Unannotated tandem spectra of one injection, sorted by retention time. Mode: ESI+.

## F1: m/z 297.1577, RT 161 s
strong (>30%): 279.1409 211.0777 277.1197
medium (5-30%): 295.1540 225.0916 241.0880 253.0816 107.0821 219.1387 113.0613 135.1180 125.0595 165.0899 172.0682 123.0841 271.0743 201.0831 189.0990 127.0742 295.2979 175.1580 279.2225 195.0750 273.0652 133.0595 137.0620 295.1865 213.1101 167.1051 233.1201 125.0998 183.0633 199.1073 223.0666 161.0985 223.1472

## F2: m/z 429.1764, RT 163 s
strong (>30%): 233.1169 251.1272 234.1224
medium (5-30%): 173.1116 252.1279 279.1249 201.0992 123.0424 177.0660 219.0927 171.0425 121.0290 303.0941 427.2010 208.1022 270.1381 159.0835 240.1286 427.2390 221.1120 227.0962 271.0972 153.0776 245.0604 128.0710 133.0526 335.2509 199.0689 158.0741 281.1011 208.1434 337.1638 410.2563 173.0773 268.1559 275.0621

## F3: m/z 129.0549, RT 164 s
strong (>30%): 129.0564 101.0612
weak (<5%): 100.0761 102.1334

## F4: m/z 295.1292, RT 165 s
strong (>30%): 277.1223 211.0770 278.1219 139.0506 173.1339 231.0838 259.1255 238.0914
medium (5-30%): 181.0553 180.1217 177.0220 233.1183 241.1519 111.0850 197.0792 275.1476 174.0885 176.1548 251.1755 186.1189 211.1460 208.0566 246.1114 279.1361 182.1061 242.0970 178.0797 146.0556 231.1220 253.0903 161.0937 235.0821 254.1030 167.1087 219.0941 241.1014

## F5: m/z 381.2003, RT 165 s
strong (>30%): 381.2041
medium (5-30%): 345.1863 363.1765 363.2077 249.1160 379.1755 364.1612 165.0536 345.1439 126.1004 181.0479 207.0619 201.0883
weak (<5%): 252.1357 219.1162 317.1727 103.0563 211.1210 357.0822 172.0796 163.0783 143.1069 204.1120 208.0640 133.1048 319.1168 125.0974 263.1368 245.1765 169.0661 171.1134 234.1206 95.0469 182.0709 269.1198 243.2359

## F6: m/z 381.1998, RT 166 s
strong (>30%): 381.1949 363.1524 363.1874
medium (5-30%): 219.1009 345.1469 125.0990 365.1890 139.0554 156.1170 327.1281 233.1258 208.0665 319.1721 163.0788 203.1094 167.0909 243.0955 309.1368 346.1877 168.0723 211.1379 280.1573 182.0495 240.1299 259.0929 364.1859 379.1683 223.0911 359.2062 174.0338 379.2074 154.0624 164.0921 211.0915 361.1656 351.1759

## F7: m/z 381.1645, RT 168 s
strong (>30%): 381.1645 363.1547
medium (5-30%): 345.1479 249.1150 379.1767 379.2097 181.0557 363.1900 346.1468 364.1682 219.1008 294.1626 247.1216 267.1395 343.1519 366.2032 365.2043 161.0942 194.0871
weak (<5%): 156.0824 271.1302 167.0272 288.1364 283.1582 207.0580 229.0418 132.0922 175.0845 287.0904 193.0519 233.1185 162.0712 197.0749 301.1564 215.0919 329.1253

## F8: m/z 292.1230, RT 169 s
strong (>30%): 203.0734 122.0271 171.0988 181.0479 207.1328 257.1881 79.0577 217.1619 273.1456 207.1512 275.1882 131.0686 111.0826 228.1484 251.1031 107.0512
medium (5-30%): 169.0850 275.1511 231.0535 129.0551 136.0546 207.0591 224.9685 249.0880 127.0811 165.0484 191.1500 155.0829 175.1481 107.0726 199.1026 274.1097 239.1667 185.1151 101.0546 211.0251

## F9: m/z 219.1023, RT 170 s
strong (>30%): 219.1040
medium (5-30%): 201.0912 189.0876 203.0747 173.1077 155.1109 123.0477 174.0607 135.1144 173.1238 156.1102 107.0837 174.1182 109.1024 183.1020 186.0680 202.1066 200.1227
weak (<5%): 160.0511

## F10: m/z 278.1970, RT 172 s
strong (>30%): 243.1594
medium (5-30%): 149.0168 244.1601 125.0963 259.1997 227.1223 148.0735 239.0087 143.1105 211.0775 184.0758 173.0407 268.0250 99.0780 199.1139 170.0611 225.0929 225.1152 243.1157 165.0883 163.1146 200.0544 201.0502 233.0840 162.0666 259.1768 211.9783 259.2311 191.0731 251.0905 261.2337 205.0799 165.0464 191.0191 261.1281 165.1312

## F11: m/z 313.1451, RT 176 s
strong (>30%): 295.1346 313.1475 277.1267 213.0901 279.1388 237.0930 311.1494 210.1248 197.1126 254.1295 199.1089 128.0710 276.1259 249.0947 235.0665 271.2647 173.0582 278.1148 151.0375
medium (5-30%): 295.0857 209.1193 278.1835 149.0648 165.0637 175.1505 162.1091 165.1182 180.1067 100.0769 189.1224 248.0688 105.0317 107.0839 241.0818 212.1423 283.0910

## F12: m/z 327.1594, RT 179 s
strong (>30%): 327.1553 295.1342 137.0600 163.0746 133.0652 325.1914
medium (5-30%): 283.1262 291.1982 259.0701 203.1073 151.0742 169.0984 164.0787 171.0782 111.0439 100.0733 325.1493 94.0374 160.1252 309.1440 183.1347 294.8860 183.0209 187.1456 167.0389 258.1334 226.0765 141.0890 175.1217 189.0885 292.1902 241.1174 229.1514 165.0937 167.0677 249.0888

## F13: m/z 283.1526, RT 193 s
strong (>30%): 283.1505
medium (5-30%): 253.0872 99.0415 101.0606 247.1396 97.0724 189.1236 254.0407 195.0816 111.0396 178.0770 223.0700 183.1273 183.1030 265.1747 267.1230 250.0696 141.0912 135.1188 165.0875 181.1171 267.1574 205.1213 281.1851 166.8763 223.2060 111.0798 195.1362 257.0240 233.1132 107.0838 149.0914 281.1446
weak (<5%): 209.1070 249.1473 247.9850

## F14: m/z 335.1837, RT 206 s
strong (>30%): 335.1808
medium (5-30%): 135.0787 299.1981 317.1757 150.0696 273.1837 289.1937 237.1560 127.0796 137.0956 149.0567 194.1486 147.1144 271.1556 319.0575 215.1618 316.1916 298.2985 333.1625 303.1268 200.0818 176.0727
weak (<5%): 183.1058 138.0635 145.0862 185.1294 213.0863 234.1072 253.1427 249.1435 333.1228 137.0585 313.1747 182.0540 245.1660 275.2068

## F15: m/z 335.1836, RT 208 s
strong (>30%): 335.1804 107.0494 137.0585
medium (5-30%): 289.1466 275.1906 176.0674 162.0667 333.1685 85.0648 185.0794 300.0779 222.0697 319.1605 249.1151 127.0741 170.0619 189.1202 229.1255 155.1164 169.1168 201.1221 167.0713 277.0862 291.1758 171.1406 291.0438 333.1381 271.1951 281.1781 318.1367 150.0681 161.1262 249.9073 253.1452 270.1840 318.1713

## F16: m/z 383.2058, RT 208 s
strong (>30%): 383.2033 381.1868
medium (5-30%): 193.0560 177.0899 329.1100 176.1067 161.0575 248.1025 265.0993 155.0645 181.0783 207.1405 365.1941 381.1277 205.0790 168.1106 214.0446 229.0897 338.1983 347.1831 211.1450 308.1240 312.1925 327.1883 233.1522 381.2210 163.1127 168.9903 209.1156 269.1279 177.0564 242.1435 349.2037 363.2378 102.0812 291.0446

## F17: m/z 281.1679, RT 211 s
strong (>30%): 281.1697 279.1644 107.0501 263.1257 203.1067 133.0651
medium (5-30%): 118.0952 247.1351 247.1663 264.1631 127.0395 149.0256 227.1165 207.1000 173.1025 237.0663 125.1360 119.0827 263.0057 177.0905 163.0631 228.1479 237.2306 155.0909 235.0909 182.0889 253.2746 93.0687 193.1797 262.1498 179.1024 187.1103 241.1466 175.0360 227.2050 156.0740

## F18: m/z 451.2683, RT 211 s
strong (>30%): 449.2473 433.2543 208.1382 335.1857 349.1916 195.0711 207.0658 375.1881 396.2213 251.0897 288.1429 176.1170 269.0904 391.1775 237.1067
medium (5-30%): 257.1218 417.2602 431.2556 402.7219 321.1859 407.2331 181.0497 400.2455 225.1431 264.1504 161.0638 286.1480 191.1012 433.2025 236.1345 391.2125 184.0706 370.1811 163.1090 169.0854 223.1353

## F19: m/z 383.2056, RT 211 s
strong (>30%): 383.2097 381.2054 101.0623 137.0554
medium (5-30%): 169.1301 212.1344 350.1826 85.0671 251.1279 283.1983 290.2087 171.0593 225.1040 113.0956 354.0450 175.0859 233.1200 307.1956 177.0897 345.1575 203.0586 358.1434 166.1291 276.1879 193.0885 225.0807 183.0996 122.0363 123.0393 185.0961 158.0758 107.0832 253.1026 347.2095 381.2731 223.1315

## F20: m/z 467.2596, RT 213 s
strong (>30%): 467.2633 465.2462
medium (5-30%): 251.1230 465.2056 351.1722 241.1471 241.0987 295.1635 335.1748 205.1198 175.0954 167.0660 182.0493 275.1737 150.1032 239.1063 228.0889 265.1354 186.0972 191.1040 278.1519 422.1917 449.1725 168.1098 447.3282 339.1524 409.2180 359.1077 431.2091 422.2948 452.2886 177.1247 279.1116 219.0693 303.0921 177.0879

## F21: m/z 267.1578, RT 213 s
strong (>30%): 267.1560
medium (5-30%): 249.1827 249.1524 251.1572 209.1129 167.1062 195.1373 219.1395 169.0811 185.1126 125.0614 213.0340 248.1340 129.0659 154.0759 205.1575 225.1458 171.0800 191.1018 173.1232 181.0858 231.1382 101.0593 211.1283 251.0880 213.1531 233.1568 224.0758

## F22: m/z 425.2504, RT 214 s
strong (>30%): 423.2439 425.2523 309.1706 407.2458 161.0931 423.1985 233.1435 168.0760 95.0490 225.1082 216.1510
medium (5-30%): 176.1000 278.1440 167.1091 241.1061 262.1620 299.1697 375.1909 229.1235 137.0607 231.1339 255.0767 276.1409 377.1708 201.1253 178.0907 207.1386 371.1665 153.0915 281.1348 283.1118 147.0765 367.2050 391.1220 177.0547 265.0756

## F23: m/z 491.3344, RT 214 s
strong (>30%): 277.1833 472.2523 489.2343 489.2863 224.1565 123.1223 187.0696 269.1457 425.3068 107.0847 483.1725 191.1134 189.1317 462.0871 189.0911 201.0957 136.1204 262.1517 290.1189 337.1380 245.1387 324.1385 418.2289 239.1026 387.1937 175.1111 475.2783 453.2056 203.1398 127.0758 188.0805 273.1874 285.1860 239.1282 299.1537
medium (5-30%): 153.0849

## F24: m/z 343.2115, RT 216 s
strong (>30%): 181.0502
medium (5-30%): 177.0890 343.2152 325.1614 224.1401 163.0762 327.1948 171.1105 325.0952 203.0915 309.1665 189.0895 93.0674 231.1074 164.0807 247.1667 243.1563 182.0553 210.1249 309.2049 283.1006 325.1947 281.1761 239.1257 197.1136 219.1378 155.0729 202.1171 265.1825 308.2036 97.0639 233.1483 179.0374 191.1168 267.1172 291.1984

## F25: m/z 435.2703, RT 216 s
strong (>30%): 307.1702 167.0741 433.2593 131.0465 417.2223 416.2241 265.1087 433.2126 167.1007 159.0758 253.2267 213.1278 308.1743 379.1894 115.0737 173.0578 275.1489 181.0501 205.0830 112.0441 275.9983 361.1747
medium (5-30%): 251.1238 161.0990 203.1471 225.1149 313.2034 379.2464 193.0807 235.0951 201.1137 391.2734 259.1194 403.2117 417.1733 128.0754

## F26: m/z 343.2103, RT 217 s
strong (>30%): 163.0769 291.1976 99.0450 273.1800
medium (5-30%): 343.2126 181.0518 289.1841 205.0637 112.1204 341.1971 310.1615 165.1328 166.0645 327.2140 93.0716 105.0362 199.1512 307.1988 181.0886 125.0993 263.1193 167.0414 209.1154 119.0818 284.1322 205.1176 191.1471 266.1294 199.0635 249.1254 243.0310 309.2470 173.9916 219.1710 180.1092 210.1194

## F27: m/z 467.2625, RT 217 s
strong (>30%): 467.2624 465.2528
medium (5-30%): 171.0990 379.1789 265.1465 309.1653 209.0663 157.0902 161.0593 168.0801 177.1313 313.1047 211.0953 429.2435 99.0464 190.1010 181.0789 234.1893 267.1458 295.1611 133.0880 139.0526 239.2357 233.0932 345.1022 349.1630 166.1288 453.2858 247.1323 351.0347 141.0909 303.1644 413.1975 335.1684 215.0633 368.2180

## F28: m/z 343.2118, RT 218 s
strong (>30%): 291.1969 181.0507 107.0893 163.0761 157.1032 325.2080 127.0720 221.1223 177.0924 99.0420
medium (5-30%): 143.1063 177.0508 139.1243 173.1302 183.1213 119.0820 165.1294 133.0858 158.1183 264.1123 226.1126 325.1474 161.1340 101.0615 273.1920 164.0665 175.0719 175.1145 142.1005 189.1307 184.0964 309.2101 328.2110 215.1443 262.2327 307.1959

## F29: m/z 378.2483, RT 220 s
strong (>30%): 343.2093 245.1429 359.2099 229.1178 362.2402 97.0645 129.1214 240.1177 335.1901 358.2043 187.1150 101.0595 212.1283 230.0807 295.2000 190.1131 105.0316 185.1315 344.2164 205.0789 335.1216 333.2455 342.2304 341.2419 86.0680 95.0869 183.1356 263.1194 234.0830 235.1209 376.1974 290.1307 345.1765 360.2183
medium (5-30%): 143.1107 126.0619

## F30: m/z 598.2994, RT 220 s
strong (>30%): 598.2977 184.0730
medium (5-30%): 167.0689 596.3609 339.1217 185.0807 327.2115 303.0573 177.0513 386.0872 143.1036 595.3510 310.1969 269.1487 215.1067 99.0473 175.0743 464.2835 511.3062 596.2449 363.1566 325.1018 316.2329 331.6863 180.0854 235.1682 581.2684 121.0987 280.1030 244.0784 279.1376 139.1091 163.0624 357.1718 267.1628 187.0762

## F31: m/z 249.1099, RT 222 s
strong (>30%): 231.1412 211.1535 207.1373 213.1105 117.0955 157.1264 213.1706 229.1330 152.9971 167.1470 123.0798 153.1008 232.0747 160.0355 204.1482
medium (5-30%): 171.0971

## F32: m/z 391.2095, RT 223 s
strong (>30%): 389.2532 227.1251 375.2142 389.1791 149.0201 389.1521
medium (5-30%): 157.0866 219.1007 291.1931 373.1978 373.2338 234.1135 167.0688 179.0681 202.1282 341.1338 331.1576 207.1382 255.1602 262.0726 311.1993 123.0454 184.1430 147.0677 163.0399 191.1472 190.0237 219.1390 169.1363 322.1089 195.1442 109.0673 209.0774 246.1374 239.1425 337.2343

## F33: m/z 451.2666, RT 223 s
strong (>30%): 451.2641 449.2492
medium (5-30%): 251.1228 433.2653 245.1890 207.0265 336.1313 415.2352 431.2281 349.2032 435.2742 186.0995 315.1646 215.1285 335.1840 140.0814 193.1282 209.1552 160.1194 241.1494 283.1671 266.0923 101.0772 139.1162 279.1331 121.0633 378.2672 89.0590 207.0598 209.1248 432.2198 295.1592 243.1221 119.0519 208.1044 229.1197

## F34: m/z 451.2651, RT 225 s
strong (>30%): 451.2666
medium (5-30%): 449.2532 449.2076 293.1371 433.2603 435.2324 265.1420 207.0677 140.0562 393.2216 169.1041 99.0087 124.0826 159.0768 333.1600 233.1211 183.1012 267.1223 127.0739 379.1826 124.0463 417.2620 257.1167
weak (<5%): 191.1060 254.0112 326.1824 321.1674 413.1925 106.0686 413.2222 205.1645 434.2229 414.3094 378.2702 161.0985 299.0854

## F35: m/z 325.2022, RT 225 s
strong (>30%): 325.2000 167.1512
medium (5-30%): 267.1720 253.1965 225.1629 289.1808 99.0790 95.0885 149.0978 288.1631 175.1176 127.1148 191.1480 135.0853 183.0851 181.1619 243.1758 167.1096 125.0958 132.0591 147.1132 211.0721 255.1361 197.1172 209.1473 267.1104 273.1466 291.1673 153.0623 193.1441 201.1138 231.1432 306.1992 85.0625 271.2002 264.1018

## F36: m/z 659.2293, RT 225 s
strong (>30%): 181.0515 433.1544 415.1401 167.0712
medium (5-30%): 177.0910 351.2089 217.0904 325.2000 233.0765 387.2419 280.0970 296.1722 434.1609 173.0629 219.0983 123.0850 209.0776 257.1610 93.0684 185.1335 269.1773 441.1974 478.7816 597.1970 320.1048 391.1371 418.1493 242.0938 261.1479 399.2127 195.1075 183.0565 279.0854 357.1825 293.1799 381.1105

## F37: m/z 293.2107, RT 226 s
strong (>30%): 189.1277 99.0789 159.0547 275.2004 155.1068 209.1195 99.0457 277.1789 127.0785 177.1306 211.1746 162.1270 127.1212 143.0246 205.1262 275.1217 275.1639 175.1087 193.1544 231.1400 241.0925 273.1856 193.1154 233.1919 129.0952 247.0905 219.1423 205.1637 211.0792 237.1593 246.1395 87.0758 195.0984 245.1363 255.1713 201.1729

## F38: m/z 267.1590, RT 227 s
strong (>30%): 249.1503 251.1640 205.0824 251.1303 231.1324 81.0702 206.1052 199.0781 93.0676 222.1881 233.1587 249.1038 232.1404
medium (5-30%): 189.1280 249.2021 197.1350 250.1452 209.1188 177.1217 173.0628

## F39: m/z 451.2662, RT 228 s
strong (>30%): 451.2663 449.2560
medium (5-30%): 261.1380 435.2633 183.0654 145.0984 212.1201 237.1108 434.2373 309.1705 413.2740 295.1473 166.0849 100.0512 270.2287 143.1084 191.1003 431.2330 175.0741 222.1549 243.1290
weak (<5%): 283.1052 283.1254 124.0384 179.0645 314.1453 265.1332 127.1118 169.0860 435.2096 173.1150 299.1082 137.0635 223.1316 331.1779 125.0924

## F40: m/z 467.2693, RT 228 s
strong (>30%): 467.2734
medium (5-30%): 465.2522 183.0999 171.1010 449.2558 139.0490 175.1460 251.1591 351.1794 99.0461 245.1395 364.1826 162.0599 333.2301 267.1251 179.0374 138.0960 450.2601 234.0931 409.2134 331.1131 427.1535 431.2195
weak (<5%): 309.1656 184.0744 203.1118 276.1625 349.1962 447.2226 181.0941 448.2408 157.1000 255.0692 268.1230 278.1851 393.1872

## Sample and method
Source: Homo sapiens
Mass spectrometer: maXis
Preparation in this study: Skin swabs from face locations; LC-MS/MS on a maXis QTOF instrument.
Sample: treatment: Colgate facial cleanser; time: day 1, 8 hours after first use; material: facial skin swab
Dataset: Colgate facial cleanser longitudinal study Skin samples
